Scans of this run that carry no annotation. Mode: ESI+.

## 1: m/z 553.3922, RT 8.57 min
122.098 21
129.988 20
158.963 18
173.133 19
213.126 19
282.955 20
284.195 19
289.132 18
298.358 25
312.185 19
441.223 19
501.874 18
505.363 19
509.398 18
512.403 18
525.196 22
550.622 71
551.360 48
551.505 26
551.625 21
551.892 24
553.386 100

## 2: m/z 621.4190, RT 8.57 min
92.959 16
113.063 12
118.094 11
178.940 13
232.911 11
273.250 11
368.390 11
383.134 20
393.162 12
439.197 26
495.269 16
533.269 12
552.362 11
572.372 11
579.350 14
586.332 13
618.369 11
619.383 13
619.428 13
619.501 11
619.557 12
621.416 100

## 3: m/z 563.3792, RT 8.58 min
119.086 14
171.094 14
226.947 17
244.183 14
258.808 18
289.176 16
291.122 16
295.119 14
307.114 25
347.289 19
349.417 14
390.286 16
393.152 22
404.194 15
487.312 14
519.374 27
521.387 24
523.405 14
525.324 15
561.397 17
561.859 15
563.375 100

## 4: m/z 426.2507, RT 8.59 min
48.907 5
52.043 6
73.097 5
75.021 6
93.056 9
94.065 6
106.060 8
107.065 6
109.008 14
110.017 12
117.060 6
118.064 36
119.072 40
120.079 16
121.099 6
124.020 30
135.025 8
146.086 6
150.037 9
152.052 100
153.056 13
424.385 6

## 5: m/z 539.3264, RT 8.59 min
129.983 48
130.992 28
150.087 28
206.029 24
223.807 24
237.876 29
252.884 31
273.066 30
277.110 25
282.273 52
283.265 29
324.110 24
432.260 24
497.282 100
497.332 27
497.372 33
498.273 60
504.424 24
537.244 44
537.340 42
537.383 25
537.402 29

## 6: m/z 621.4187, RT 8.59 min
136.119 9
245.064 9
265.959 10
321.871 10
350.169 9
383.145 9
390.908 12
438.781 9
439.181 12
439.208 11
440.220 9
455.196 13
491.314 11
496.264 22
515.318 10
529.319 9
551.326 12
577.357 9
579.479 10
602.437 11
619.401 18
621.421 100

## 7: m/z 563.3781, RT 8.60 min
134.107 18
135.000 15
147.112 14
155.070 15
158.963 24
174.937 14
187.057 14
188.880 16
191.141 14
226.956 15
227.118 17
261.743 19
282.075 15
307.107 14
337.102 16
384.188 14
448.326 19
516.330 14
539.399 14
561.231 16
561.382 31
563.373 100

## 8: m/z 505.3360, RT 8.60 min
54.957 14
121.097 15
196.171 13
200.967 16
220.165 18
238.082 16
250.169 14
273.171 14
307.076 17
307.253 22
362.834 16
388.138 15
437.356 15
438.360 17
460.656 16
465.286 14
465.324 18
467.331 22
503.253 21
503.317 23
503.509 17
505.331 100

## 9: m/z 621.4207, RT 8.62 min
211.096 11
216.928 17
226.951 11
226.980 10
232.094 12
281.941 11
301.095 11
309.325 11
311.299 15
312.132 11
331.224 14
340.364 13
414.668 14
494.990 13
536.416 13
544.439 10
564.327 11
579.336 12
583.019 13
619.479 10
619.888 17
621.417 100

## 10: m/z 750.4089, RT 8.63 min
157.141 12
173.114 11
226.947 11
331.141 15
387.212 17
441.289 18
443.260 11
461.279 13
516.134 14
547.308 15
653.324 19
693.269 13
693.342 27
694.358 26
695.347 24
696.359 12
709.370 100
710.370 38
711.380 56
712.202 11
712.376 37
748.511 18

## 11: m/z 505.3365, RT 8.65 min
129.985 10
136.015 12
140.935 11
153.086 16
179.137 11
182.897 11
194.119 13
204.179 13
243.114 13
248.236 13
252.169 14
255.050 11
270.706 11
275.112 11
401.214 13
420.224 14
444.398 13
463.269 11
502.396 13
503.326 13
503.394 13
505.333 100

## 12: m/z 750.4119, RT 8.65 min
148.123 9
216.258 9
286.306 9
343.113 9
454.962 10
564.380 9
631.393 9
631.425 9
653.316 14
677.320 11
685.760 14
693.349 16
694.322 11
694.367 17
695.341 9
709.118 9
709.377 100
710.384 32
711.177 9
711.379 79
712.383 25
747.505 9

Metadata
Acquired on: maXis
Preparation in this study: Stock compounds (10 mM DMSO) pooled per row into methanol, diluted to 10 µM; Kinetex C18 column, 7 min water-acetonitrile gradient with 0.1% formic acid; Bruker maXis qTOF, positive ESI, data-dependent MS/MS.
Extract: methanol
Run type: standard
Dose: 10 µM
Dataset: NIH Pharmacologically Active Library
